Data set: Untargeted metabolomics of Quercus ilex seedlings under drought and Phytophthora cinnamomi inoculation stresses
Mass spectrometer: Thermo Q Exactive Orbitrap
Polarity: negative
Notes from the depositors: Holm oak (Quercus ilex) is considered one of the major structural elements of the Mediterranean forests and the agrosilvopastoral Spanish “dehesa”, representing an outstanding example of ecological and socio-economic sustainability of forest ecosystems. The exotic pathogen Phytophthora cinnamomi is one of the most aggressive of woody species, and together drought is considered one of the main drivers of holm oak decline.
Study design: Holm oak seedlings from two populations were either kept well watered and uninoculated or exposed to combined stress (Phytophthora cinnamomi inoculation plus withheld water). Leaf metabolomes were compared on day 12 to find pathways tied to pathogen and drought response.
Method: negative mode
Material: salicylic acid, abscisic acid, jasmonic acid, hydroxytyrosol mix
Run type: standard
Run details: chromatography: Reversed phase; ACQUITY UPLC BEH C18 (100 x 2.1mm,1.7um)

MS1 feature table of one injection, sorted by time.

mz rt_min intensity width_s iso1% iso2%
304.0647 5.96 2.5e5 3 - -
143.0710 5.96 1.0e5 71 - -
358.8189 5.96 7.6e4 10 - -
320.8888 5.97 1.0e5 20 - -
113.9260 6.00 7.7e4 6 - -
213.0554 6.01 3.8e5 6 - -
507.8744 6.01 8.3e4 7 - -
112.9593 6.03 1.6e5 7 - -
156.9294 6.03 1.3e5 28 - -
112.8492 6.03 1.1e5 9 - -
176.9518 6.03 1.1e5 68 - -
433.8725 6.03 9.4e4 40 - -
266.9244 6.03 7.6e4 18 - -
112.4184 6.04 2.1e5 8 - -
128.0351 6.04 7.9e4 7 - -
75.0086 6.05 4.6e5 186 - -
113.5707 6.05 1.1e5 67 - -
112.4044 6.05 1.1e5 6 - -
113.9844 6.05 9.8e4 14 - -
271.0671 6.07 2.6e5 4 - -
225.0615 6.07 2.4e5 6 - -
159.8936 6.07 9.1e4 32 - -
131.9514 6.07 8.6e4 24 - -
113.5526 6.08 3.0e5 9 - -
290.9027 6.08 1.5e5 37 - -
300.9017 6.08 1.4e5 36 - -
380.8719 6.08 1.1e5 41 - -
91.4606 6.08 1.0e5 10 - -
268.9069 6.08 1.0e5 71 - -
191.9318 6.08 9.0e4 24 - -
112.9552 6.08 8.8e4 11 - -
229.8738 6.08 8.5e4 15 - -
215.8680 6.08 8.0e4 14 - -
113.5539 6.09 4.6e5 6 - -
113.5486 6.11 1.2e5 31 - -
269.1028 6.13 2.6e5 4 - -
111.0089 6.13 1.1e5 54 - -
288.9357 6.13 7.5e4 9 - -
110.9850 6.15 1.0e5 27 - -
268.8682 6.16 1.0e5 11 - -
